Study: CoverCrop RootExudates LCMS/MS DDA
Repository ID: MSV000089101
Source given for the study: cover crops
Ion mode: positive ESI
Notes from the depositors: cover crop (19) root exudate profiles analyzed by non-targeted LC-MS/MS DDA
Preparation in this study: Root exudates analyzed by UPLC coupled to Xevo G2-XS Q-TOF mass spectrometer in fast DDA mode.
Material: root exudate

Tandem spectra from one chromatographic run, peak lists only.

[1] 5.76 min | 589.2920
mass = { 526.211, 365.027, 416.321, 120.078, 128.080, 279.084, 482.234, 570.889, 517.217, 559.876, 340.071, 410.226, 451.216, 463.699, 574.824, 555.043, 188.099, 345.165 };
I = { 100, 95, 89, 76, 76, 76, 76, 73, 68, 68, 65, 65, 65, 65, 65, 62, 57, 57 };

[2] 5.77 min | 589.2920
mass = { 467.031, 574.365, 297.132, 344.136, 475.959, 458.973, 496.171, 341.231, 490.137, 544.257, 245.117, 517.868, 532.602, 192.051, 551.752, 311.152, 455.119, 519.685 };
I = { 100, 58, 56, 54, 46, 43, 43, 42, 42, 41, 39, 37, 37, 33, 32, 30, 30, 30 };

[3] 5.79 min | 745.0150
mass = { 745.024, 656.315, 617.985, 483.254, 402.992, 398.079, 612.717, 301.117, 524.846, 667.495, 736.169, 582.107, 681.656, 686.916, 693.409, 616.766, 600.182, 531.792 };
I = { 100, 4, 3, 2, 2, 2, 2, 2, 2, 2, 2, 2, 2, 2, 2, 2, 2, 2 };

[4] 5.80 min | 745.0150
mass = { 423.256, 736.314, 480.349, 243.943, 439.253, 708.348, 449.253, 487.336, 431.288, 650.557, 655.836, 434.250, 603.166, 265.213, 331.677, 367.259, 576.166, 720.400 };
I = { 100, 75, 61, 49, 42, 42, 41, 41, 39, 39, 39, 38, 38, 35, 35, 35, 35, 35 };

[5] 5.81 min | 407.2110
mass = { 349.202, 266.219, 407.213, 389.239, 114.098, 367.198, 178.044, 344.195, 113.062, 371.199, 221.095, 93.073, 193.898, 247.231, 333.777, 172.134, 308.875, 134.091 };
I = { 100, 79, 77, 69, 68, 65, 59, 49, 46, 41, 38, 37, 37, 35, 35, 32, 32, 30 };

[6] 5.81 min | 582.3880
mass = { 133.088, 89.060, 481.815, 349.744, 543.722, 140.113, 320.171, 124.077, 349.305, 355.046, 527.208, 396.095, 155.098, 524.266, 177.113, 298.086, 255.147, 196.116 };
I = { 100, 94, 64, 47, 43, 41, 41, 39, 34, 33, 33, 30, 28, 28, 27, 27, 26, 25 };

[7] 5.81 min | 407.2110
mass = { 349.198, 389.233, 407.208, 101.083, 326.271, 140.054, 114.090, 166.090, 351.194, 164.037, 394.221, 195.083, 213.116, 367.011, 81.037, 257.194, 278.093, 328.266 };
I = { 100, 93, 86, 78, 31, 29, 27, 27, 26, 24, 23, 22, 22, 22, 21, 21, 21, 21 };

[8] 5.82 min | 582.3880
mass = { 133.084, 406.220, 539.754, 133.094, 560.842, 155.101, 536.329, 564.433, 496.304, 224.840, 537.926, 554.378, 324.246, 342.242, 239.132, 313.155, 504.177, 387.258 };
I = { 100, 63, 62, 50, 47, 39, 29, 28, 25, 23, 22, 19, 18, 18, 17, 17, 17, 16 };

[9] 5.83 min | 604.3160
mass = { 524.104, 540.814, 189.065, 87.046, 175.083, 458.155, 452.193, 325.115 };
I = { 100, 69, 67, 61, 55, 48, 45, 40 };

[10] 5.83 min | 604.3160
mass = { 380.315, 421.684, 455.231, 592.915, 261.053, 568.915, 596.277, 592.933, 405.251, 563.368, 577.232, 522.395, 381.063, 193.042, 439.097, 497.958, 355.242, 448.125 };
I = { 100, 65, 61, 52, 47, 40, 38, 36, 35, 35, 35, 34, 33, 31, 31, 31, 30, 30 };

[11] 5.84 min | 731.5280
mass = { 731.524, 283.032, 641.344, 478.261, 560.890, 634.218, 614.076, 278.245, 609.647, 389.214, 596.349, 691.762, 299.178, 329.201, 488.181, 348.841, 613.782, 633.201 };
I = { 100, 6, 5, 5, 4, 4, 4, 4, 4, 3, 3, 3, 3, 3, 3, 3, 3, 3 };

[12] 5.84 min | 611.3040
mass = { 266.212, 546.415, 462.305, 574.397, 505.015, 184.136, 511.375, 552.123, 213.114, 602.344, 249.170, 476.081, 274.713, 361.121, 521.200, 314.133, 333.172, 391.208 };
I = { 100, 64, 53, 43, 41, 39, 36, 36, 35, 35, 32, 32, 31, 31, 31, 30, 30, 30 };

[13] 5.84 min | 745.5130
mass = { 722.972, 448.209, 631.352, 225.123, 529.795, 717.757, 590.882, 635.621, 578.092, 624.236, 710.376, 727.854, 386.910, 597.186, 472.232, 659.716, 709.365, 485.191 };
I = { 100, 95, 84, 79, 54, 53, 49, 47, 46, 46, 46, 46, 42, 42, 40, 40, 39, 37 };

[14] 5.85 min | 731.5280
mass = { 625.326, 499.248, 690.085, 714.221, 661.380, 670.317, 715.308, 617.114, 638.936, 511.045, 177.117, 660.461, 172.113, 565.339, 582.296, 637.593, 526.258, 575.262 };
I = { 100, 98, 96, 93, 91, 89, 76, 73, 71, 64, 62, 58, 56, 56, 56, 56, 53, 51 };

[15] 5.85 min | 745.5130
mass = { 745.519, 592.134, 619.784, 519.300, 693.331, 714.497, 608.728, 501.107, 596.297, 603.813, 654.989, 723.851, 731.502, 709.413, 727.878, 624.634, 158.972, 321.165 };
I = { 100, 16, 10, 7, 7, 7, 5, 4, 4, 4, 4, 4, 4, 4, 4, 3, 3, 3 };

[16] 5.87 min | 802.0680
mass = { 802.076, 313.179, 630.866, 415.225, 701.301, 539.807, 483.245, 181.069, 542.729, 548.912, 623.187, 691.869, 420.112, 516.067, 298.179, 410.279, 501.941, 512.269 };
I = { 100, 22, 10, 6, 5, 5, 5, 4, 4, 4, 4, 4, 3, 3, 3, 3, 3, 3 };

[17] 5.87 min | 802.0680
mass = { 802.064, 603.200, 729.140, 609.518, 745.295, 773.347, 731.839, 780.778, 403.164, 585.119, 635.942, 786.282, 431.126, 130.047, 586.900, 415.155, 540.034, 649.228 };
I = { 100, 9, 9, 7, 7, 7, 6, 6, 6, 6, 6, 6, 6, 5, 5, 5, 5, 5 };

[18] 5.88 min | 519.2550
mass = { 501.322, 474.226, 341.739, 389.825, 227.212, 508.329, 232.909, 208.178, 382.157, 405.197, 258.173, 305.154, 320.031, 276.731, 378.215, 282.084, 250.205, 309.175 };
I = { 100, 63, 62, 48, 44, 40, 37, 33, 33, 33, 31, 31, 31, 29, 29, 28, 27, 27 };

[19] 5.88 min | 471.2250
mass = { 471.230, 445.294, 256.207, 247.157, 205.119, 210.090, 284.201, 335.964, 434.810, 363.376, 171.089, 331.659, 214.166, 295.765, 413.211, 430.170, 145.097, 216.002 };
I = { 100, 47, 44, 38, 35, 34, 34, 30, 30, 29, 28, 28, 26, 26, 25, 24, 23, 22 };

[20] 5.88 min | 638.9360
mass = { 616.878, 582.907, 548.760, 225.051, 129.105, 389.253, 575.337, 420.233, 557.951, 157.089, 465.504, 625.431, 629.955, 341.188, 475.152, 158.090, 619.301, 634.410 };
I = { 100, 67, 62, 52, 46, 46, 46, 45, 45, 43, 43, 42, 42, 41, 41, 39, 39, 36 };

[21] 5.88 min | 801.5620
mass = { 801.569, 739.350, 567.018, 785.277, 784.112, 703.137, 476.237, 769.752, 610.445, 699.766, 782.709, 281.075, 514.694, 767.343, 216.057, 227.103, 331.124, 502.108 };
I = { 100, 6, 6, 4, 4, 4, 4, 4, 4, 3, 3, 3, 3, 3, 3, 3, 3, 3 };

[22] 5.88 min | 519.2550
mass = { 151.041, 189.095, 285.116, 417.380, 342.243, 117.064, 223.145, 448.297, 511.419, 448.214, 505.100, 479.032, 84.048, 183.024, 297.217, 460.291, 182.121, 292.061 };
I = { 100, 90, 83, 70, 60, 58, 57, 53, 50, 48, 47, 45, 43, 43, 43, 42, 40, 40 };

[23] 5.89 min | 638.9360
mass = { 557.956, 523.237, 120.089, 229.081, 580.103, 228.161, 634.612, 417.922, 438.199, 365.763, 509.202, 538.697, 557.372, 392.222, 514.925, 590.771, 609.312, 603.430 };
I = { 100, 63, 61, 59, 56, 51, 51, 49, 47, 46, 46, 46, 46, 42, 42, 41, 41, 39 };

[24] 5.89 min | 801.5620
mass = { 801.570, 654.285, 385.160, 634.106, 291.126, 227.130, 626.788, 501.148, 642.876, 176.021, 744.554, 244.206, 467.977, 628.821, 341.226, 417.126, 384.415, 568.781 };
I = { 100, 11, 11, 10, 8, 8, 7, 7, 6, 6, 6, 6, 6, 6, 5, 5, 5, 5 };

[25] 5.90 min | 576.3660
mass = { 230.137, 384.158, 227.132, 359.184, 327.988, 212.172, 552.482, 261.044, 513.563, 492.574, 333.195, 320.032, 212.152, 229.101, 216.086, 474.255, 519.382, 547.887 };
I = { 100, 52, 49, 46, 42, 39, 37, 33, 33, 32, 31, 30, 29, 29, 27, 27, 27, 27 };

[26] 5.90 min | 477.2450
mass = { 477.251, 282.932, 416.316, 322.186, 91.058, 304.043, 220.994, 157.114, 303.092, 400.112, 390.119, 460.283, 180.120, 427.106, 378.233, 379.301, 460.174, 270.988 };
I = { 100, 31, 25, 16, 12, 12, 12, 11, 11, 11, 10, 10, 10, 10, 10, 10, 10, 9 };

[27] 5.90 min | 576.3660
mass = { 470.753, 299.206, 329.174, 494.192, 518.052, 409.232, 164.927, 471.980, 558.232, 557.380, 260.108, 152.990, 461.015, 536.772, 489.302, 520.142, 351.117, 433.772 };
I = { 100, 89, 71, 71, 64, 62, 60, 60, 60, 55, 53, 51, 51, 51, 45, 45, 44, 44 };

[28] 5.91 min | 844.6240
mass = { 844.626, 635.385, 578.172, 804.336, 693.607, 678.362, 767.193, 806.829, 628.330, 743.768, 810.402, 444.112, 577.185, 577.251, 578.687, 643.933, 539.196, 654.513 };
I = { 100, 8, 7, 6, 5, 4, 4, 3, 3, 3, 3, 3, 3, 3, 3, 3, 3, 3 };

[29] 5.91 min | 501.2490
mass = { 411.670, 231.052, 292.162, 483.283, 464.940, 313.124, 210.153, 301.678, 436.325, 396.248, 248.137, 483.127, 324.189, 425.906, 461.169, 233.046, 161.021, 191.090 };
I = { 100, 88, 71, 65, 43, 40, 39, 39, 39, 36, 34, 34, 32, 31, 31, 30, 29, 29 };

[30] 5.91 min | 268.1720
mass = { 250.169, 250.155, 149.100, 224.118, 78.988, 195.108, 238.130, 250.117, 123.091, 250.130, 268.174, 131.091, 151.075, 249.006, 83.043, 123.080, 214.155, 240.207 };
I = { 100, 50, 49, 49, 47, 42, 38, 38, 35, 34, 32, 29, 23, 22, 21, 21, 21, 21 };

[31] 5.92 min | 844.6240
mass = { 844.614, 608.402, 781.895, 579.370, 626.300, 688.478, 710.837, 596.932, 799.115, 443.226, 813.464, 452.094, 458.209, 757.071, 811.490, 290.849, 617.181, 800.348 };
I = { 100, 5, 5, 4, 4, 4, 4, 4, 4, 4, 4, 3, 3, 3, 3, 3, 3, 3 };

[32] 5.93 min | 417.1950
mass = { 335.142, 335.153, 318.214, 345.200, 313.130, 165.096, 317.140, 151.032, 355.229, 149.066, 227.072, 230.135, 325.117, 223.058, 281.141, 186.183, 336.150, 319.236 };
I = { 100, 71, 64, 45, 44, 41, 36, 34, 34, 33, 30, 30, 30, 29, 28, 27, 26, 25 };

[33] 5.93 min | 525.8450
mass = { 306.232, 110.105, 402.998, 355.089, 434.227, 180.137, 409.143, 368.269, 270.105, 326.171, 325.748, 460.128, 206.111, 223.139, 378.224, 503.252, 228.157, 268.716 };
I = { 100, 80, 75, 73, 67, 65, 65, 63, 60, 60, 57, 55, 50, 50, 50, 50, 48, 48 };

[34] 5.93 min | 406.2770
mass = { 114.093, 389.226, 248.055, 235.943, 345.215, 173.143, 268.219, 370.211, 371.203, 134.102, 107.085, 200.152, 224.135, 275.211, 143.137, 112.115, 317.167, 256.161 };
I = { 100, 65, 39, 38, 38, 37, 37, 37, 35, 31, 27, 27, 27, 27, 27, 24, 23, 22 };

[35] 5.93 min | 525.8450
mass = { 525.852, 109.103, 479.370, 228.215, 398.335, 491.214, 366.084, 100.116, 231.090, 426.993, 227.105, 437.230, 453.285, 288.963, 398.000, 491.062, 297.723, 134.093 };
I = { 100, 35, 29, 25, 19, 19, 17, 16, 16, 16, 15, 15, 15, 15, 15, 15, 14, 14 };

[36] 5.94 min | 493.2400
mass = { 493.244, 331.748, 220.182, 359.260, 464.284, 468.657, 213.094, 282.919, 291.065, 379.079, 412.813, 427.285, 206.140, 218.090, 226.969, 276.081, 342.928, 429.919 };
I = { 100, 81, 42, 40, 31, 19, 18, 17, 17, 17, 17, 17, 16, 16, 16, 16, 16, 16 };

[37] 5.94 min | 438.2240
mass = { 421.149, 240.966, 291.166, 229.097, 196.135, 144.084, 149.105, 357.084, 364.094, 257.093, 357.177, 317.138, 268.074, 320.139, 99.989, 133.098, 328.160, 410.837 };
I = { 100, 93, 91, 87, 76, 72, 68, 67, 57, 50, 50, 48, 46, 46, 44, 44, 44, 44 };

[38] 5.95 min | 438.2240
mass = { 438.221, 315.168, 166.093, 133.097, 382.342, 128.111, 424.889, 423.230, 421.174, 214.128, 326.707, 349.149, 293.167, 421.262, 209.153, 109.108, 194.123, 196.079 };
I = { 100, 62, 52, 47, 40, 37, 37, 33, 32, 28, 28, 28, 28, 27, 25, 24, 23, 23 };

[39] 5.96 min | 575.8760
mass = { 575.882, 208.102, 395.119, 339.714, 407.783, 351.282, 391.240, 112.121, 130.087, 537.866, 276.127, 389.184, 479.842, 492.043, 385.195, 503.291, 539.701, 554.767 };
I = { 100, 19, 17, 13, 12, 11, 11, 11, 11, 11, 10, 10, 10, 10, 9, 9, 9, 9 };

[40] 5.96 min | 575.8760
mass = { 575.879, 262.115, 287.139, 299.071, 398.326, 469.248, 149.032, 169.067, 216.188, 360.347, 541.293, 163.078, 207.064, 324.122, 446.171, 452.913, 236.166, 285.041 };
I = { 100, 10, 10, 10, 10, 10, 9, 9, 9, 9, 9, 9, 9, 9, 9, 9, 9, 9 };

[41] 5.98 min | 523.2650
mass = { 333.221, 251.099, 424.248, 367.185, 241.148, 491.383, 174.018, 505.345, 298.183, 423.198, 350.120, 425.154, 362.183, 507.375, 167.073, 178.162, 302.744, 322.230 };
I = { 100, 85, 67, 65, 55, 45, 44, 44, 42, 42, 40, 40, 37, 37, 36, 36, 36, 36 };

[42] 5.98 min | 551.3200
mass = { 282.139, 352.210, 408.157, 505.237, 331.177, 249.126, 427.982, 439.903, 445.160, 429.069, 502.688, 140.039, 173.005, 281.123, 477.501, 228.188, 533.363, 378.154 };
I = { 100, 92, 80, 66, 65, 63, 55, 55, 51, 48, 48, 45, 45, 45, 45, 43, 43, 42 };

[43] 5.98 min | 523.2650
mass = { 483.271, 275.004, 465.239, 251.216, 486.271, 367.195, 387.268, 236.984, 251.094, 201.201, 426.212, 127.060, 506.233, 208.110, 521.384, 287.152, 471.087, 139.110 };
I = { 100, 68, 58, 41, 40, 39, 39, 38, 38, 36, 35, 31, 28, 27, 26, 24, 24, 23 };

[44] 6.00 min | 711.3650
mass = { 383.154, 267.069, 384.157, 365.151, 365.136, 347.128, 348.136, 268.081, 266.058, 385.141, 364.132, 268.069, 366.141, 266.072, 266.082, 479.219, 385.159, 333.200 };
I = { 100, 50, 23, 11, 11, 6, 5, 4, 4, 3, 3, 3, 3, 2, 2, 2, 2, 2 };

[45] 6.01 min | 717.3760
mass = { 389.180, 389.168, 389.143, 390.165, 548.285, 387.149, 671.288, 371.166, 502.505, 647.296, 167.028, 351.212, 700.335, 289.084, 351.222, 473.271, 266.060, 604.909 };
I = { 100, 89, 27, 21, 18, 17, 15, 13, 12, 11, 11, 10, 7, 7, 7, 7, 7, 7 };

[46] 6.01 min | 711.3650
mass = { 383.154, 267.069, 384.146, 384.161, 711.357, 267.086, 385.151, 556.230, 287.089, 307.122, 366.140, 268.084, 479.209, 365.129, 278.058, 410.304, 366.159, 526.345 };
I = { 100, 84, 22, 18, 15, 12, 11, 11, 8, 8, 8, 8, 8, 7, 7, 7, 7, 6 };

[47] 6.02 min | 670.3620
mass = { 519.630, 235.136, 585.211, 500.374, 653.510, 471.765, 555.323, 608.990, 265.084, 449.307, 483.857, 535.298, 546.047, 583.106, 643.419, 472.270, 555.338, 262.998 };
I = { 100, 61, 61, 53, 47, 46, 43, 42, 41, 41, 41, 41, 41, 41, 39, 37, 37, 36 };

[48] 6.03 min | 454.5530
mass = { 114.093, 223.116, 257.018, 280.233, 197.097, 109.077, 227.180, 72.084, 311.279, 205.079, 239.130, 302.982, 329.224, 98.100, 363.282, 446.147, 329.147, 373.069 };
I = { 100, 85, 65, 53, 43, 39, 39, 38, 37, 36, 33, 33, 31, 30, 28, 28, 27, 27 };

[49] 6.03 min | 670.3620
mass = { 365.188, 564.778, 582.271, 372.053, 177.120, 463.949, 477.944, 562.335, 576.789, 650.722, 453.143, 588.761, 399.028, 464.837, 261.883, 379.176, 341.112, 510.409 };
I = { 100, 84, 80, 69, 64, 64, 60, 60, 60, 60, 58, 58, 55, 53, 51, 49, 47, 47 };

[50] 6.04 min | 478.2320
mass = { 403.227, 460.307, 361.200, 454.353, 220.184, 334.987, 292.687, 287.204, 396.153, 233.195, 351.290, 415.264, 253.237, 265.104, 117.069, 209.131, 215.059, 114.100 };
I = { 100, 86, 80, 76, 71, 69, 67, 63, 63, 61, 57, 57, 55, 53, 49, 49, 49, 47 };

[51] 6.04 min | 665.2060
mass = { 440.139, 546.064, 617.426, 440.158, 660.093, 624.038, 600.249, 530.012, 612.737, 656.414, 395.212, 635.378, 422.126, 572.651, 636.248, 198.087, 393.188, 547.815 };
I = { 100, 71, 65, 47, 37, 29, 28, 21, 21, 19, 18, 18, 18, 18, 18, 17, 17, 17 };

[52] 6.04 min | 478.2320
mass = { 461.257, 103.056, 275.875, 170.021, 379.212, 285.006, 338.014, 195.083, 281.070, 379.295, 264.017, 301.103, 181.132, 250.033, 348.088, 182.031, 452.213, 218.132 };
I = { 100, 97, 97, 95, 88, 84, 84, 82, 79, 75, 74, 65, 63, 63, 63, 61, 58, 56 };

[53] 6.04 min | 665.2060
mass = { 440.143, 514.242, 640.765, 470.082, 221.139, 401.132, 413.055, 637.410, 554.626, 583.243, 478.763, 216.926, 374.074, 463.156, 470.284, 436.984, 507.377, 555.654 };
I = { 100, 49, 46, 42, 39, 38, 37, 34, 33, 32, 31, 26, 26, 26, 25, 24, 24, 24 };

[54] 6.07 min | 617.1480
mass = { 399.221, 555.265, 429.722, 111.085, 422.093, 609.895, 306.204, 543.198, 432.679, 473.159, 387.182, 448.797, 536.943, 125.025, 552.919, 597.353, 100.046, 131.070 };
I = { 100, 60, 50, 49, 46, 43, 39, 38, 33, 32, 31, 29, 29, 26, 26, 26, 24, 24 };

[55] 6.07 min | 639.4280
mass = { 621.410, 411.235, 480.326, 491.270, 595.305, 493.170, 338.160, 487.697, 592.509, 413.148, 471.098, 193.101, 426.203, 506.791, 609.302, 245.143, 263.182, 288.125 };
I = { 100, 87, 83, 83, 83, 76, 59, 59, 57, 54, 54, 52, 52, 52, 52, 48, 48, 48 };

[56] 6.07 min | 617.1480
mass = { 408.139, 558.432, 174.948, 277.220, 326.037, 525.818, 388.194, 440.780, 571.104, 362.219, 362.193, 430.143, 538.305, 595.794, 140.070, 184.168, 496.989, 241.198 };
I = { 100, 85, 74, 66, 62, 62, 56, 51, 51, 46, 44, 43, 43, 43, 41, 41, 41, 39 };

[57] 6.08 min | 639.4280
mass = { 409.211, 345.110, 403.926, 205.910, 633.412, 251.177, 599.047, 545.382, 289.135, 89.067, 580.240, 622.292, 227.172, 506.264, 540.186, 189.116, 225.083, 576.594 };
I = { 100, 97, 93, 88, 85, 83, 80, 75, 70, 67, 67, 67, 65, 65, 65, 60, 60, 60 };

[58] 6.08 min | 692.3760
mass = { 692.377, 324.069, 554.874, 644.780, 293.044, 348.207, 514.701, 133.093, 520.091, 532.736, 515.102, 399.247, 530.262, 593.719, 176.022, 460.803, 283.125, 387.122 };
I = { 100, 5, 5, 5, 4, 4, 4, 4, 3, 3, 3, 3, 3, 3, 3, 3, 2, 2 };

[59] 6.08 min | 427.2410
mass = { 427.240, 242.210, 185.138, 142.121, 387.103, 170.083, 100.122, 114.093, 142.129, 302.977, 259.962, 318.221, 314.178, 324.755, 302.250, 349.270, 81.068, 387.174 };
I = { 100, 96, 83, 56, 43, 42, 39, 37, 30, 30, 26, 25, 23, 23, 22, 22, 21, 21 };

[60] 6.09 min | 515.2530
mass = { 133.089, 394.189, 425.265, 295.819, 458.992, 315.076, 412.270, 475.225, 329.120, 479.223, 416.292, 255.173, 314.846, 361.104, 224.126, 374.769, 415.877, 443.240 };
I = { 100, 90, 67, 56, 55, 54, 43, 43, 40, 39, 37, 34, 34, 34, 31, 31, 31, 31 };

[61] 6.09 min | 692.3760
mass = { 570.210, 500.955, 495.250, 396.087, 490.956, 562.276, 655.773, 535.232, 373.197, 634.313, 488.698, 546.249, 611.961, 680.439, 338.171, 594.028, 549.212, 577.270 };
I = { 100, 42, 33, 32, 29, 26, 26, 25, 24, 24, 23, 23, 23, 23, 22, 22, 21, 21 };

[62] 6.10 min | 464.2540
mass = { 420.292, 421.297, 121.061, 207.117, 393.188, 361.190, 237.168, 121.067, 211.160, 203.109, 89.064, 424.187, 217.074, 288.187, 382.201, 223.043, 374.085, 249.164 };
I = { 100, 35, 9, 8, 7, 7, 6, 5, 5, 5, 5, 4, 4, 4, 4, 4, 4, 4 };

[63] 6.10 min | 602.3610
mass = { 602.367, 99.046, 306.961, 205.110, 269.128, 387.973, 512.211, 585.363, 299.141, 469.239, 238.178, 143.111, 378.196, 548.254, 197.047, 257.118, 401.196, 133.091 };
I = { 100, 68, 47, 35, 34, 34, 34, 32, 30, 28, 27, 26, 26, 26, 25, 22, 22, 21 };

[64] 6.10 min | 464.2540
mass = { 420.287, 421.287, 163.074, 210.155, 421.305, 121.070, 196.112, 178.065, 391.141, 371.162, 391.119, 405.183, 416.221, 426.237, 123.012, 366.208, 308.210, 418.125 };
I = { 100, 27, 7, 7, 7, 6, 5, 5, 5, 4, 4, 4, 4, 4, 4, 4, 3, 3 };

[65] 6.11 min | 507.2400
mass = { 485.257, 155.094, 210.158, 367.218, 205.054, 233.095, 238.052, 281.082, 306.161, 370.247, 461.052, 463.222, 472.754, 489.340, 284.327, 379.215, 470.215, 187.114 };
I = { 100, 88, 67, 62, 59, 52, 51, 51, 48, 46, 45, 43, 42, 41, 39, 39, 39, 36 };

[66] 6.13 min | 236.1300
mass = { 221.117, 236.133, 220.115, 125.074, 221.129, 222.123, 110.980, 143.088, 208.108, 128.054, 67.061, 218.086, 234.133, 121.063, 85.064, 136.036, 108.958, 127.068 };
I = { 100, 68, 44, 20, 17, 16, 16, 13, 12, 12, 11, 10, 10, 9, 8, 8, 7, 7 };

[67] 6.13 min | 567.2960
mass = { 567.304, 494.157, 431.173, 519.973, 559.351, 458.359, 463.475, 467.382, 436.231, 114.093, 407.743, 418.155, 89.058, 242.174, 545.760, 173.067, 217.120, 339.149 };
I = { 100, 20, 18, 16, 15, 14, 14, 14, 12, 12, 12, 10, 10, 10, 10, 9, 9, 9 };

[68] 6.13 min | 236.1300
mass = { 221.119, 220.112, 180.098, 154.968, 207.115, 208.110, 219.117, 155.003, 104.962, 106.088, 65.967, 173.141, 163.090, 91.057, 122.976, 123.043, 108.956, 222.119 };
I = { 100, 23, 22, 21, 12, 12, 12, 10, 10, 10, 9, 8, 8, 8, 8, 8, 7, 7 };

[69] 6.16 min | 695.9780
mass = { 695.975, 321.177, 678.341, 304.164, 660.293, 283.190, 459.223, 471.922, 432.180, 687.301, 386.202, 416.068, 531.355, 659.869, 503.050, 556.843, 143.107, 144.023 };
I = { 100, 14, 10, 9, 9, 8, 8, 8, 8, 8, 7, 7, 7, 7, 7, 7, 6, 6 };

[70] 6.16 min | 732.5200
mass = { 571.124, 634.852, 454.171, 514.011, 164.111, 347.110, 584.178, 557.207, 667.446, 727.092, 245.106, 283.109, 290.186, 350.194, 383.113, 570.277, 574.315, 672.409 };
I = { 100, 96, 91, 74, 67, 59, 59, 50, 50, 48, 46, 44, 44, 44, 44, 44, 44, 44 };

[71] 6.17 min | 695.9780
mass = { 695.984, 578.050, 675.736, 544.214, 404.940, 340.262, 679.194, 283.196, 292.223, 447.168, 493.176, 655.270, 407.265, 443.715, 495.118, 544.897, 549.556, 558.185 };
I = { 100, 10, 10, 10, 9, 7, 7, 7, 7, 7, 7, 7, 6, 6, 6, 6, 6, 6 };

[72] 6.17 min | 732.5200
mass = { 610.927, 513.271, 187.940, 400.172, 680.594, 673.995, 544.151, 686.355, 673.127, 355.189, 367.109, 487.274, 516.959, 715.312, 579.116, 665.359, 227.165, 263.124 };
I = { 100, 89, 52, 52, 35, 34, 33, 33, 32, 31, 28, 28, 27, 27, 26, 25, 24, 24 };

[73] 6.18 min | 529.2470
mass = { 480.347, 179.082, 381.731, 266.202, 277.137, 488.347, 195.070, 432.307, 481.183, 490.800, 323.186, 511.296, 229.156, 337.058, 366.703, 439.108, 489.174, 308.913 };
I = { 100, 74, 54, 48, 31, 29, 26, 23, 22, 22, 22, 22, 21, 21, 21, 21, 21, 19 };

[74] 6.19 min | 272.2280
mass = { 142.160, 100.112, 143.172, 254.195, 101.115, 254.208, 79.056, 199.133, 210.139, 101.123, 254.186, 244.172, 170.108, 193.113, 83.048, 243.171, 231.069, 111.085 };
I = { 100, 48, 10, 8, 7, 6, 6, 6, 6, 6, 5, 5, 4, 4, 4, 4, 4, 4 };
